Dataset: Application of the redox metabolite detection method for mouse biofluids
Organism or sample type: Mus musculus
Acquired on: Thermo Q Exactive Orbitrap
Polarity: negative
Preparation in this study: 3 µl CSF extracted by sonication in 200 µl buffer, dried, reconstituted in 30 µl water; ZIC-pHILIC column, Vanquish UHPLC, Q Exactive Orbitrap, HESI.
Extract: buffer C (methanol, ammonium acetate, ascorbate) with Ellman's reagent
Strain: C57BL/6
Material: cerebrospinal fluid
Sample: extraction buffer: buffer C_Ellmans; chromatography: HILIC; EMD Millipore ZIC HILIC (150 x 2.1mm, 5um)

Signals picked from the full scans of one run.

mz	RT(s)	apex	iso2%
143.108	1052	5.6e5	-
89.024	1052	3.1e5	-
135.030	1054	3.4e5	-
96.977	1056	5.9e4	-
76.970	1057	1.6e5	-
89.024	1059	3.3e5	-
314.886	1059	1.1e5	-
147.030	1060	2.0e5	-
90.971	1065	1.9e5	-
96.977	1065	6.1e4	-
156.908	1066	7.6e4	-
416.947	1067	5.2e4	-
570.998	1067	3.9e4	-
306.985	1068	4.5e5	8
257.981	1068	1.8e5	14
332.063	1068	8.4e4	-
426.938	1068	7.8e4	-
351.057	1068	5.3e4	-
194.906	1068	4.3e4	-
260.992	1068	3.8e4	-
154.960	1071	1.2e5	-
143.108	1072	4.9e5	-
115.076	1072	3.0e5	-
396.971	1074	6.0e4	-
100.986	1075	2.1e5	-
96.977	1075	6.6e4	-
397.964	1076	5.5e4	-
250.948	1077	2.1e5	-
115.004	1077	1.7e5	-
172.970	1077	1.4e5	-
332.063	1077	7.9e4	-
91.022	1078	8.2e5	-
143.108	1078	5.3e5	-
89.024	1080	3.2e5	-
149.010	1080	3.5e4	-
332.063	1081	3.7e4	-
254.919	1086	1.5e5	-
306.985	1090	7.5e5	8
143.108	1090	4.9e5	-
257.981	1090	3.4e5	25
